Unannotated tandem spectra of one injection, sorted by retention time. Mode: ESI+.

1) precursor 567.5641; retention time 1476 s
over 50%	284.277; 285.310; 549.545
15 to 50%	286.206; 495.524; 507.480; 509.309
up to 15%	267.253; 297.279; 337.343; 393.337; 395.398; 413.415; 420.466; 423.403; 424.426; 425.433; 435.444; 451.247; 453.706; 463.399; 479.407; 483.456; 493.368; 505.489; 531.436; 548.707; 550.529

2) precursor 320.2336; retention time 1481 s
over 50%	301.360; 302.266
15 to 50%	123.052; 151.074; 196.158; 245.156; 263.276; 264.147; 278.284; 303.264
up to 15%	109.069; 111.071; 112.970; 135.075; 183.219; 188.984; 201.143; 203.152; 209.007; 210.129; 221.221; 232.178; 250.291; 260.208; 276.231; 283.350; 291.111; 292.287

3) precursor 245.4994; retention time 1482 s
over 50%	147.065; 161.072; 175.101; 189.149
15 to 50%	109.011; 121.023; 133.088; 135.130; 149.183; 203.177; 217.266; 227.149
up to 15%	81.055; 92.981; 95.119; 105.032; 123.078; 145.093; 151.133; 163.173; 176.083; 177.171; 185.160; 204.196; 228.239

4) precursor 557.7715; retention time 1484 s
over 50%	539.554; 540.500
15 to 50%	416.726; 497.382; 499.500; 515.465; 521.493; 522.612
up to 15%	277.160; 278.171; 282.342; 339.208; 362.122; 363.219; 367.333; 409.444; 411.335; 417.690; 425.403; 427.464; 469.488; 476.413; 483.410; 498.579; 503.812; 523.703; 529.552; 541.549

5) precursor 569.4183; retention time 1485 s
over 50%	288.216
15 to 50%	551.440
up to 15%	280.995; 284.292; 285.277; 286.211; 287.257; 293.191; 369.213; 428.238; 429.047; 484.361; 495.334; 509.293; 511.455; 523.340; 531.389; 533.430; 539.026; 550.467; 560.134

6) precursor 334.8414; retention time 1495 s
over 50%	304.295
15 to 50%	305.314; 317.298
up to 15%	109.115; 121.010; 125.108; 137.108; 151.133; 192.131; 193.241; 209.258; 215.161; 233.288; 234.291; 261.291; 264.280; 265.254; 275.166; 278.244; 279.210; 289.322; 307.243; 316.266; 318.338

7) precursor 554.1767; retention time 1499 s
over 50%	537.567
15 to 50%	271.295; 282.282; 283.305; 536.485
up to 15%	270.339; 272.339; 327.269; 369.398; 413.308; 421.501; 449.399; 469.144; 493.495; 494.430; 498.500; 518.497; 535.523

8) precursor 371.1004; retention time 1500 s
over 50%	285.010; 355.070
15 to 50%	195.036; 266.999; 310.311
up to 15%	106.086; 116.968; 149.046; 217.123; 268.950; 268.979; 281.052; 299.063; 309.278; 335.202; 339.038; 353.212; 354.337

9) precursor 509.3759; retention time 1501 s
over 50%	509.381
15 to 50%	104.107
up to 15%	105.110; 125.000; 181.026; 184.074; 240.100; 241.103

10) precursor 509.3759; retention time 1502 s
over 50%	180.959; 240.113; 491.459
15 to 50%	104.058; 124.993; 184.056; 282.315; 449.469; 490.468
up to 15%	105.132; 182.042; 241.148; 368.434; 377.394; 422.461; 433.437; 435.434; 437.448; 448.538; 450.371; 451.415; 453.427; 463.451; 473.362; 477.581; 492.536

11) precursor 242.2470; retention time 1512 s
over 50%	224.223; 225.176
15 to 50%	182.159; 206.171; 207.156
up to 15%	69.086; 83.073; 88.098; 102.092; 109.103; 115.126; 116.121; 124.153; 128.132; 135.079; 142.036; 149.149; 150.129; 153.889; 165.181; 171.172; 172.223; 180.008; 181.234; 184.204; 195.146; 196.218; 214.133

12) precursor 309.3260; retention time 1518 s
over 50%	291.219
15 to 50%	273.240
up to 15%	95.079; 97.112; 109.019; 111.108; 123.009; 125.112; 137.021; 149.042; 151.126; 155.049; 165.164; 179.144; 193.073; 197.176; 207.126; 211.211; 221.164; 225.230; 233.091; 235.167; 246.256; 249.191; 251.138; 263.309; 282.256; 292.256

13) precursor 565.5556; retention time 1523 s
over 50%	282.266; 283.253; 284.261
up to 15%	265.225; 266.212; 267.287

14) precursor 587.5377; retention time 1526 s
over 50%	531.263
up to 15%	93.089; 109.101; 114.840; 119.854; 206.975; 235.088; 277.933; 298.693; 356.924; 370.173; 386.932; 422.697; 462.001; 570.550

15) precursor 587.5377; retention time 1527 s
over 50%	531.298; 569.516; 587.530
15 to 50%	282.298; 306.314; 447.154; 530.518; 532.414; 570.535
up to 15%	271.221; 297.234; 305.196; 331.010; 371.347; 383.352; 431.468; 446.287; 451.932; 467.415; 489.316; 493.595; 499.430; 502.497; 513.386; 527.296; 529.481; 540.485; 551.475

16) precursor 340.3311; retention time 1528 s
over 50%	322.298
15 to 50%	312.336; 323.333
up to 15%	87.999; 95.106; 109.095; 111.126; 135.083; 186.046; 195.158; 228.188; 242.243; 248.242; 253.206; 256.245; 266.308; 267.244; 269.268; 270.128; 280.239; 281.297; 284.296; 286.893; 298.221; 304.330; 305.341; 309.264; 325.064

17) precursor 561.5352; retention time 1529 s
over 50%	473.434
15 to 50%	159.120; 175.924; 218.850; 267.254; 285.078; 307.317; 311.182; 417.368; 493.287; 503.409; 527.478; 543.440
up to 15%	126.938; 166.825

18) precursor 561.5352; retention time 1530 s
over 50%	280.222; 282.245
15 to 50%	543.445; 544.469
up to 15%	245.227; 247.207; 263.246; 292.166; 417.418; 449.526; 451.010; 461.320; 473.517; 474.567; 487.376; 499.454; 501.470; 502.501; 503.453; 504.539; 517.577; 525.500; 526.585; 529.443; 534.634

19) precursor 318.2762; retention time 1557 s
over 50%	300.276; 301.246
15 to 50%	109.104; 149.009; 150.061; 177.153; 192.046; 286.243
up to 15%	95.029; 96.979; 100.994; 113.092; 123.042; 138.139; 145.042; 191.162; 206.177; 208.180; 215.140; 234.129; 236.171; 244.154; 246.792; 248.199; 260.175; 262.244; 263.095; 276.098

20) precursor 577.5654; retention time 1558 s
over 50%	296.296; 308.273
15 to 50%	270.255; 282.255; 291.306; 559.593; 560.522
up to 15%	265.294; 295.191; 360.257; 447.384; 461.451; 489.494; 490.441; 492.369; 493.353; 503.602; 516.551; 517.445; 518.506; 519.495; 520.411; 522.551; 524.954; 533.443; 541.580; 558.539; 568.972

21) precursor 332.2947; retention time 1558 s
over 50%	315.269; 332.298
up to 15%	91.054; 95.086; 105.070; 107.086; 109.102; 119.085; 121.101; 133.102; 135.117; 147.117; 149.133; 161.096; 163.148; 175.149; 177.164; 185.132; 189.164; 191.179; 203.180; 205.197; 217.195; 234.186; 240.269; 248.199; 262.219; 297.259

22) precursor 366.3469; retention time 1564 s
over 50%	348.309
15 to 50%	254.223; 268.273; 282.208; 296.285; 349.325
up to 15%	95.034; 97.116; 109.063; 111.139; 123.150; 124.122; 156.116; 196.049; 198.178; 205.202; 212.242; 226.158; 240.263; 247.144; 253.147; 279.113; 306.273; 307.287; 310.259; 330.299; 331.297; 338.392

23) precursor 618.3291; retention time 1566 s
over 50%	533.386; 600.564
15 to 50%	314.293; 326.362; 327.315; 336.237; 506.581; 542.519; 558.342; 560.439; 562.475; 575.029; 586.640; 599.590; 601.498; 609.612
up to 15%	320.256; 335.361; 337.403; 348.274; 349.169; 352.360; 394.356; 532.599; 534.375; 563.300; 572.459; 573.505

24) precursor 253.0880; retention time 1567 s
over 50%	195.008; 235.149
15 to 50%	192.970; 196.112; 210.966; 217.141; 236.176
up to 15%	81.116; 97.089; 109.130; 122.976; 125.048; 133.025; 137.139; 138.153; 141.038; 151.078; 156.176; 168.994; 175.003; 178.188; 179.104; 183.204; 194.176; 197.172; 207.104; 218.191; 225.043

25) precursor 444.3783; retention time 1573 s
over 50%	311.368; 426.418; 427.412
15 to 50%	177.025
up to 15%	123.108; 227.154; 310.702; 312.158; 318.270; 325.343; 326.397; 327.353; 359.117; 360.304; 361.302; 365.450; 367.355; 372.376; 386.412; 387.314; 388.420; 398.384; 399.395; 408.408; 409.458; 418.806; 421.768; 428.311

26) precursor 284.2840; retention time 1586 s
over 50%	248.196; 266.215
up to 15%	127.999; 150.062; 164.076; 178.186; 185.116; 192.109; 199.143; 213.181; 227.149; 247.238; 249.173; 267.197

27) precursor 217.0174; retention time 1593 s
over 50%	157.060; 199.081
15 to 50%	155.080; 161.073; 173.105; 175.183; 176.052
up to 15%	67.051; 69.091; 110.970; 114.124; 115.126; 129.001; 131.064; 133.088; 135.174; 137.160; 147.172; 156.095; 158.018; 171.104; 174.226; 188.170; 200.015

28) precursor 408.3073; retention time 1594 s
over 50%	221.181; 250.194; 266.173; 362.373; 390.416
15 to 50%	220.250; 248.138; 249.198; 348.427; 363.369; 389.358; 391.367
up to 15%	222.256; 251.065; 263.319; 267.248; 294.311; 310.366; 326.318; 334.408; 346.370; 347.378; 349.351; 350.434; 351.408; 366.339; 380.379; 406.433

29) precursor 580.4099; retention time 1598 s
over 50%	496.354; 525.253
15 to 50%	353.166
up to 15%	297.191; 469.241; 478.511; 497.377; 524.462; 562.456

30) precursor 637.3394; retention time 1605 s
over 50%	353.188; 581.287; 637.343
15 to 50%	525.226; 581.210
up to 15%	165.031; 229.099; 241.063; 297.125; 337.025; 393.087; 469.158; 525.159

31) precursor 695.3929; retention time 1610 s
over 50%	581.279; 637.341
15 to 50%	353.188
up to 15%	105.882; 128.954; 264.103; 324.809; 328.164; 351.045; 417.943; 461.216; 525.210; 564.546; 648.407

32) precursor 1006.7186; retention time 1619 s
over 50%	277.128; 291.188; 295.270; 641.488; 659.574
15 to 50%	241.183; 273.174; 333.317; 351.321; 365.238; 369.339; 489.410; 505.384; 515.464; 517.443; 531.464; 533.421; 535.376; 549.464; 623.607; 627.584; 645.530; 988.766; 989.764
up to 15%	259.047; 529.358; 543.418; 935.865

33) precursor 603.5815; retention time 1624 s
over 50%	308.330
15 to 50%	296.311
up to 15%	273.257; 291.256; 491.384; 543.522; 545.466; 585.534; 586.555

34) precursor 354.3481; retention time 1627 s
over 50%	103.009; 175.038; 336.353; 337.290
15 to 50%	319.308
up to 15%	111.099; 115.982; 123.084; 125.049; 137.060; 152.102; 192.154; 235.299; 239.172; 240.277; 242.199; 265.314; 267.204; 284.265; 285.149; 290.345; 294.251; 296.310; 301.335; 308.366; 309.324; 312.370; 326.323

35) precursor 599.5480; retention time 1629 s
over 50%	581.507; 599.555
15 to 50%	539.636; 540.672; 582.503
up to 15%	292.922; 311.174; 312.344; 318.209; 395.425; 405.372; 415.285; 449.183; 451.289; 460.548; 472.989; 488.593; 514.152; 515.297; 525.617; 538.188; 541.508; 543.432; 555.369; 564.597; 567.520; 569.302; 590.896

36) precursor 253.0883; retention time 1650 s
over 50%	195.004; 235.171
15 to 50%	193.049; 196.226; 207.072; 210.935; 217.181; 236.202
up to 15%	95.093; 109.123; 111.126; 123.096; 128.106; 137.012; 138.100; 139.032; 143.074; 151.111; 153.088; 165.153; 169.064; 175.021; 177.119; 197.135; 211.928; 218.168; 225.179; 234.152

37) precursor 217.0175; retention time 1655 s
over 50%	155.073; 157.028; 173.033; 199.057
15 to 50%	133.095; 147.080; 157.880; 175.109; 175.965
up to 15%	111.110; 114.046; 114.996; 119.079; 121.106; 123.124; 131.041; 135.062; 142.842; 156.129; 159.107; 171.117; 189.223; 199.921

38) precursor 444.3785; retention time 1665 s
over 50%	300.326; 426.431
15 to 50%	109.101; 296.332; 311.296
up to 15%	128.953; 161.053; 168.998; 198.975; 247.747; 276.295; 300.875; 368.795; 388.208

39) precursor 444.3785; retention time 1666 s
over 50%	300.324; 426.422
15 to 50%	386.351; 427.407
up to 15%	205.084; 219.274; 226.955; 296.312; 301.348; 323.309; 324.749; 325.387; 340.262; 347.284; 359.205; 363.016; 371.314; 384.268; 385.319; 387.327; 388.334; 400.133; 402.192; 408.438; 409.313; 414.428; 417.432; 435.270

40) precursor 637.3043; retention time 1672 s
over 50%	581.242
15 to 50%	393.087; 525.180; 637.304
up to 15%	337.024; 449.150; 469.117

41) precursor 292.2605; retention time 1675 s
over 50%	273.282; 274.205; 275.168
15 to 50%	123.090
up to 15%	95.057; 108.875; 110.041; 111.047; 118.971; 121.054; 137.029; 147.036; 149.050; 151.140; 153.006; 175.120; 177.196; 180.222; 193.007; 204.158; 207.116; 221.158; 232.153; 234.222; 235.152; 236.287; 250.294; 257.251

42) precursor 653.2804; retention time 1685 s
over 50%	597.220; 653.283
15 to 50%	541.157
up to 15%	329.097; 385.160; 409.064

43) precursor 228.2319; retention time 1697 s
over 50%	193.124; 211.139
15 to 50%	102.099; 175.152; 210.246
up to 15%	97.112; 109.016; 112.131; 114.019; 115.051; 116.133; 128.109; 142.131; 167.202; 168.204; 170.092; 171.166; 182.161; 183.227; 186.238; 187.024; 192.195; 205.163; 209.173

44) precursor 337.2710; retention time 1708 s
over 50%	319.323
15 to 50%	281.193; 301.324; 307.320; 320.294
up to 15%	81.006; 85.070; 95.115; 97.124; 109.089; 111.101; 121.081; 123.035; 125.136; 163.123; 179.070; 193.142; 207.251; 211.193; 249.155; 261.317; 277.106; 279.115; 283.261; 291.322; 295.250; 306.293; 309.286

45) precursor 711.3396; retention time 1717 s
over 50%	653.306
15 to 50%	369.272
up to 15%	239.153; 447.287; 597.451; 613.736; 626.414; 629.479; 651.467; 655.451; 672.793; 693.523; 694.487

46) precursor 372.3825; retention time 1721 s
over 50%	296.295; 300.329
15 to 50%	336.374; 354.331
up to 15%	102.103; 282.327; 283.332; 297.281; 301.342; 316.226; 330.071; 337.379; 355.276

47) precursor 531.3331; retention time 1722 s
over 50%	513.399
15 to 50%	446.237; 457.355; 471.206
up to 15%	165.088; 217.014; 241.189; 247.210; 301.204; 337.263; 377.027; 410.371; 425.334; 459.658; 468.309; 472.235; 473.536; 475.366; 476.167; 478.448; 485.286; 487.286; 489.473; 495.385; 496.477; 501.449; 514.474; 523.095

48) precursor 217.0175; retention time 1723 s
over 50%	155.024; 157.012; 199.101
15 to 50%	133.093; 135.088; 173.032; 175.171; 176.021; 189.149
up to 15%	57.013; 72.039; 80.999; 105.087; 111.086; 114.029; 115.117; 120.990; 129.072; 130.035; 147.042; 157.972; 159.087; 161.087; 162.946; 171.120; 177.085; 198.224; 200.123

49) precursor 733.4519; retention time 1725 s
over 50%	184.074
15 to 50%	648.275; 660.470; 675.500; 698.531; 715.831; 716.552
up to 15%	185.049; 207.079; 258.969; 270.327; 461.417; 477.285; 497.404; 514.487; 559.790; 571.845; 604.424; 613.682; 635.804; 648.918; 651.441; 656.442; 673.545; 674.428; 697.557; 703.722; 714.937

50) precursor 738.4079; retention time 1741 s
over 50%	548.242
15 to 50%	549.335
up to 15%	213.072; 455.237; 457.384; 496.494; 530.258; 532.374; 653.217; 682.346; 719.819; 720.561; 721.452

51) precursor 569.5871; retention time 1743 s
over 50%	284.295; 285.298
15 to 50%	286.301
up to 15%	128.954; 138.975; 164.921; 429.299; 552.097

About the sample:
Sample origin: Homo sapiens
Mass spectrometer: LTQ Orbitrap Velos
Preparation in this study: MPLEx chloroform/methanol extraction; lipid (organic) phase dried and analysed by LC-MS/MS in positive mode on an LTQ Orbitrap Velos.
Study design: Human Calu-3 2B4 lung cells were mock-treated or infected with MERS-CoV variants (icMERS, RFP-reporter, and deletion mutants delta16, delta35, delta4b) and sampled over a time course. Lipid extracts were analysed to study the host lipidome response to infection.
Treatment: MERS-CoV delta4b mutant infection
Material: Calu-3 2B4 cells
Method: lipidomics, positive mode
Time: 12 hours
Data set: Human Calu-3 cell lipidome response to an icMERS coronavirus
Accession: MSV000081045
